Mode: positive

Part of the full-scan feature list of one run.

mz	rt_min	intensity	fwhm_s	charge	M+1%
793.615	5.31	7.1e0	3	-	-
589.071	5.32	3.5e1	4	-	-
830.192	5.32	1.5e1	4	-	-
130.006	5.32	1.1e1	7	-	-
829.168	5.33	3.8e1	5	1	44
493.887	5.33	2.1e1	3	-	-
102.091	5.33	1.0e1	13	-	-
801.215	5.34	1.0e1	8	-	-
140.985	5.34	6.1e0	3	-	-
130.008	5.35	1.6e1	3	-	-
100.510	5.35	9.1e0	2	-	-
111.982	5.36	1.8e1	11	-	-
195.137	5.38	3.4e1	4	-	-
521.229	5.38	7.1e0	5	-	-
102.015	5.39	1.5e1	6	-	-
241.888	5.39	1.3e1	3	-	-
141.961	5.40	3.8e1	18	-	-
115.965	5.40	1.7e1	10	-	-
114.972	5.41	1.4e1	6	-	-
154.985	5.42	1.3e1	7	-	-
171.989	5.42	1.3e1	6	-	-
117.953	5.42	7.1e0	5	-	-
159.973	5.44	1.0e1	3	-	-
158.003	5.45	2.9e1	11	-	-
130.969	5.46	5.4e1	8	-	-
186.960	5.47	4.1e1	3	-	-
100.509	5.48	1.3e1	7	-	-
102.095	5.48	8.1e0	4	-	-
111.983	5.49	2.0e1	9	-	-
149.956	5.49	1.1e1	5	-	-
747.229	5.52	8.1e0	6	-	-
692.217	5.53	1.6e1	4	-	-
759.208	5.54	3.4e1	4	-	-
754.259	5.56	4.8e1	3	-	-
546.052	5.56	7.1e0	4	-	-
802.220	5.56	1.6e1	4	-	-
102.090	5.56	7.1e0	3	-	-
141.960	5.57	4.4e1	7	-	-
102.012	5.57	1.4e1	3	-	-
171.994	5.58	1.7e1	9	-	-
